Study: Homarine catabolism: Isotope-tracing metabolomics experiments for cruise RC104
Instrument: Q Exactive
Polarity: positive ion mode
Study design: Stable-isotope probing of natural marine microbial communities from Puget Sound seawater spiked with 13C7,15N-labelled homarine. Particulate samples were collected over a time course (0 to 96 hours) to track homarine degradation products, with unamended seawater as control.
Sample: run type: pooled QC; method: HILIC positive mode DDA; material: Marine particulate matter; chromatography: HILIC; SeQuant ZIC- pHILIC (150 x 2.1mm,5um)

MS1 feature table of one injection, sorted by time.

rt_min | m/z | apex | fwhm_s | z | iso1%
0.60 | 195.123 | 8.6e3 | 12 | - | -
0.75 | 94.546 | 2.2e4 | 32 | - | -
1.19 | 195.123 | 7.6e3 | 21 | - | -
1.29 | 640.317 | 9.5e3 | 16 | - | -
1.34 | 243.183 | 3.9e4 | 34 | - | -
1.34 | 335.010 | 1.0e4 | 11 | - | -
1.34 | 293.191 | 8.3e3 | 13 | - | -
1.37 | 460.269 | 3.2e4 | 20 | 1 | 26
1.37 | 464.252 | 2.7e4 | 15 | - | -
1.37 | 522.294 | 2.0e4 | 20 | - | -
1.37 | 442.337 | 1.9e4 | 24 | 1 | 27
1.37 | 404.195 | 8.3e3 | 6 | - | -
1.37 | 362.269 | 8.1e3 | 15 | - | -
1.39 | 415.211 | 3.3e4 | 30 | 1 | 28
1.39 | 515.289 | 2.7e4 | 31 | - | -
1.39 | 406.210 | 2.4e4 | 14 | - | -
1.39 | 684.344 | 1.1e4 | 21 | - | -
1.42 | 243.684 | 1.4e4 | 27 | - | -
1.42 | 364.284 | 1.4e4 | 18 | - | -
1.42 | 354.285 | 1.1e4 | 13 | - | -
1.42 | 382.280 | 1.1e4 | 20 | - | -
1.42 | 456.223 | 9.9e3 | 11 | - | -
1.42 | 404.279 | 8.8e3 | 11 | - | -
1.44 | 408.223 | 5.4e4 | 31 | - | -
1.44 | 269.211 | 5.0e4 | 21 | 1 | 18
1.44 | 336.253 | 4.7e4 | 18 | 1 | 22
1.44 | 301.216 | 4.0e4 | 17 | 1 | 25
1.44 | 314.269 | 3.3e4 | 21 | - | -
1.44 | 334.237 | 2.5e4 | 18 | - | -
1.44 | 341.211 | 1.8e4 | 21 | - | -
1.44 | 406.295 | 1.7e4 | 21 | - | -
1.44 | 367.269 | 1.6e4 | 25 | - | -
1.44 | 473.265 | 1.0e4 | 21 | - | -
1.47 | 378.264 | 5.7e4 | 21 | 1 | 28
1.47 | 384.295 | 5.1e4 | 28 | 1 | 25
1.47 | 251.200 | 2.5e4 | 19 | - | -
1.47 | 338.269 | 2.3e4 | 19 | - | -
1.47 | 325.237 | 2.1e4 | 27 | - | -
1.47 | 365.200 | 9.0e3 | 13 | - | -
1.47 | 290.211 | 8.7e3 | 12 | - | -
1.49 | 357.203 | 2.0e4 | 22 | - | -
1.49 | 214.180 | 1.5e4 | 30 | - | -
1.49 | 277.180 | 1.2e4 | 19 | - | -
1.49 | 173.132 | 1.0e4 | 12 | - | -
1.49 | 257.190 | 8.4e3 | 12 | - | -
1.52 | 265.180 | 4.1e4 | 19 | 1 | 20
1.52 | 333.206 | 3.8e4 | 29 | - | -
1.52 | 308.222 | 3.4e4 | 20 | - | -
1.52 | 394.259 | 3.2e4 | 29 | - | -
1.52 | 586.307 | 2.0e4 | 30 | - | -
1.52 | 290.183 | 1.9e4 | 23 | - | -
1.52 | 312.253 | 1.4e4 | 19 | - | -
1.52 | 255.174 | 1.4e4 | 20 | - | -
1.52 | 376.248 | 1.3e4 | 32 | - | -
1.52 | 321.242 | 1.2e4 | 12 | - | -
1.52 | 409.226 | 1.2e4 | 21 | - | -
1.54 | 324.217 | 5.6e4 | 27 | - | -
1.54 | 364.196 | 5.2e4 | 30 | - | -
1.54 | 249.185 | 3.8e4 | 21 | - | -
1.54 | 338.144 | 1.9e4 | 12 | - | -
1.54 | 263.149 | 1.4e4 | 15 | - | -
1.54 | 422.290 | 1.3e4 | 18 | - | -
1.54 | 229.159 | 1.0e4 | 13 | - | -
1.54 | 338.196 | 8.8e3 | 14 | - | -
1.57 | 354.263 | 5.1e4 | 26 | 1 | 24
1.57 | 267.195 | 3.8e4 | 25 | - | -
1.57 | 310.237 | 3.0e4 | 19 | - | -
1.57 | 307.190 | 2.5e4 | 27 | - | -
1.57 | 147.080 | 1.8e4 | 66 | - | -
1.57 | 129.070 | 1.7e4 | 33 | - | -
1.57 | 356.279 | 1.5e4 | 25 | - | -
1.57 | 297.185 | 1.4e4 | 30 | - | -
1.57 | 370.295 | 1.3e4 | 25 | - | -
1.57 | 292.198 | 1.2e4 | 21 | - | -
1.57 | 277.216 | 1.2e4 | 18 | - | -
1.57 | 143.086 | 1.1e4 | 24 | - | -
1.57 | 266.196 | 1.1e4 | 13 | - | -
1.57 | 325.215 | 1.1e4 | 15 | - | -
1.57 | 307.226 | 1.1e4 | 13 | - | -
1.57 | 227.143 | 1.0e4 | 16 | - | -
1.57 | 203.107 | 1.0e4 | 50 | - | -
1.57 | 191.164 | 8.9e3 | 15 | - | -
1.57 | 434.241 | 8.0e3 | 18 | - | -
1.59 | 245.153 | 4.5e4 | 25 | 1 | 20
1.59 | 211.096 | 3.5e4 | 23 | - | -
1.59 | 451.217 | 3.3e4 | 19 | - | -
1.59 | 302.232 | 3.2e4 | 20 | - | -
1.59 | 119.086 | 2.9e4 | 40 | - | -
1.59 | 433.207 | 2.5e4 | 20 | - | -
1.59 | 287.164 | 2.5e4 | 25 | - | -
1.59 | 305.175 | 2.4e4 | 28 | - | -
1.59 | 410.253 | 2.3e4 | 34 | - | -
1.59 | 350.232 | 2.3e4 | 28 | - | -
1.59 | 133.101 | 2.2e4 | 34 | - | -
1.59 | 145.101 | 1.9e4 | 33 | - | -
1.59 | 219.138 | 1.6e4 | 31 | - | -
1.59 | 207.159 | 1.3e4 | 16 | - | -
1.59 | 147.117 | 1.3e4 | 35 | - | -
1.59 | 201.127 | 1.1e4 | 14 | - | -
1.59 | 334.209 | 9.7e3 | 24 | - | -
1.59 | 275.164 | 9.2e3 | 13 | - | -
1.62 | 326.253 | 4.8e4 | 28 | 1 | 22
1.62 | 324.238 | 3.6e4 | 26 | - | -
1.62 | 410.202 | 3.6e4 | 16 | - | -
1.62 | 300.217 | 3.5e4 | 19 | - | -
1.62 | 330.264 | 3.3e4 | 20 | - | -
1.62 | 331.190 | 3.1e4 | 35 | - | -
1.62 | 303.144 | 2.5e4 | 26 | - | -
1.62 | 396.222 | 2.3e4 | 20 | - | -
1.62 | 348.201 | 2.3e4 | 35 | - | -
1.62 | 366.227 | 2.3e4 | 28 | - | -
1.62 | 293.211 | 2.1e4 | 29 | - | -
1.62 | 113.060 | 2.0e4 | 31 | - | -
1.62 | 205.122 | 1.9e4 | 34 | - | -
1.62 | 336.201 | 1.6e4 | 31 | - | -
1.62 | 366.176 | 1.6e4 | 42 | - | -
1.62 | 478.264 | 1.6e4 | 34 | - | -
1.62 | 255.159 | 1.4e4 | 19 | - | -
1.62 | 225.148 | 1.4e4 | 23 | - | -
1.62 | 373.198 | 1.3e4 | 19 | - | -
1.62 | 378.212 | 1.2e4 | 35 | - | -
1.62 | 159.117 | 1.2e4 | 31 | - | -
1.62 | 392.243 | 1.2e4 | 29 | - | -
1.62 | 135.117 | 1.2e4 | 38 | - | -
1.62 | 303.157 | 1.1e4 | 12 | - | -
1.62 | 283.190 | 1.1e4 | 6 | - | -
1.62 | 157.101 | 1.0e4 | 28 | - | -
1.62 | 215.143 | 9.4e3 | 28 | - | -
1.62 | 169.101 | 9.0e3 | 17 | - | -
1.62 | 221.153 | 8.8e3 | 9 | - | -
1.62 | 181.163 | 8.7e3 | 9 | - | -
1.62 | 128.062 | 8.6e3 | 16 | - | -
1.64 | 473.199 | 4.9e4 | 18 | 1 | 22
1.64 | 294.191 | 3.9e4 | 25 | - | -
1.64 | 452.249 | 2.3e4 | 35 | - | -
1.64 | 223.096 | 2.3e4 | 30 | - | -
1.64 | 349.200 | 1.9e4 | 40 | - | -
1.64 | 158.154 | 1.8e4 | 31 | - | -
1.64 | 382.222 | 1.7e4 | 40 | - | -
1.64 | 276.144 | 1.7e4 | 31 | - | -
1.64 | 310.186 | 1.5e4 | 25 | - | -
1.64 | 345.152 | 1.4e4 | 12 | - | -
1.64 | 327.141 | 1.4e4 | 15 | - | -
1.64 | 308.206 | 1.3e4 | 19 | - | -
1.64 | 552.301 | 1.3e4 | 20 | - | -
1.64 | 364.212 | 1.0e4 | 31 | - | -
1.64 | 402.269 | 1.0e4 | 18 | - | -
1.64 | 512.270 | 9.7e3 | 20 | - | -
1.66 | 370.207 | 5.2e4 | 20 | - | -
1.66 | 271.169 | 3.2e4 | 29 | - | -
1.66 | 105.070 | 3.0e4 | 41 | - | -
1.66 | 290.160 | 3.0e4 | 23 | - | -
1.66 | 424.217 | 2.9e4 | 19 | - | -
1.66 | 131.086 | 2.4e4 | 35 | - | -
1.66 | 117.070 | 2.4e4 | 38 | - | -
1.66 | 149.060 | 2.0e4 | 26 | - | -
1.66 | 524.270 | 2.0e4 | 35 | - | -
1.66 | 254.160 | 1.9e4 | 14 | - | -
1.66 | 231.138 | 1.8e4 | 28 | - | -
1.66 | 280.175 | 1.8e4 | 32 | - | -
1.66 | 436.218 | 1.7e4 | 43 | - | -
1.66 | 388.236 | 1.6e4 | 16 | - | -
1.66 | 101.060 | 1.5e4 | 41 | - | -
1.66 | 237.148 | 1.3e4 | 29 | - | -
1.66 | 306.154 | 1.3e4 | 13 | - | -
1.66 | 318.227 | 1.3e4 | 17 | - | -
1.66 | 364.233 | 1.1e4 | 18 | - | -
1.66 | 239.089 | 1.0e4 | 18 | - | -
1.66 | 356.191 | 9.8e3 | 14 | - | -
1.68 | 229.107 | 5.8e4 | 25 | - | -
1.68 | 368.243 | 5.1e4 | 28 | 1 | 24
1.68 | 296.170 | 4.5e4 | 31 | - | -
1.68 | 324.201 | 4.2e4 | 26 | - | -
1.68 | 460.276 | 4.0e4 | 22 | - | -
1.68 | 384.238 | 3.4e4 | 35 | - | -
1.68 | 358.243 | 3.1e4 | 22 | - | -
1.68 | 304.175 | 2.6e4 | 26 | - | -
1.68 | 223.133 | 2.4e4 | 31 | - | -
1.68 | 340.211 | 2.3e4 | 32 | - | -
1.68 | 121.101 | 2.1e4 | 55 | - | -
1.68 | 233.154 | 2.1e4 | 35 | - | -
1.68 | 177.127 | 1.9e4 | 44 | - | -
1.68 | 115.076 | 1.7e4 | 34 | - | -
1.68 | 179.107 | 1.7e4 | 38 | - | -
1.68 | 416.249 | 1.7e4 | 23 | - | -
1.68 | 163.112 | 1.7e4 | 35 | - | -
1.68 | 478.228 | 1.6e4 | 19 | - | -
1.68 | 335.221 | 1.6e4 | 29 | - | -
1.68 | 175.112 | 1.4e4 | 48 | - | -
1.68 | 149.117 | 1.4e4 | 23 | - | -
1.68 | 382.207 | 1.4e4 | 20 | - | -
1.68 | 189.127 | 1.4e4 | 29 | - | -
1.68 | 312.217 | 1.3e4 | 23 | - | -
1.68 | 309.206 | 1.3e4 | 25 | - | -
1.68 | 237.133 | 1.2e4 | 7 | - | -
1.68 | 426.248 | 1.2e4 | 45 | - | -
1.68 | 362.217 | 1.1e4 | 12 | - | -
1.68 | 398.217 | 1.1e4 | 37 | - | -
1.68 | 237.185 | 1.1e4 | 20 | - | -
1.68 | 297.190 | 1.1e4 | 10 | - | -
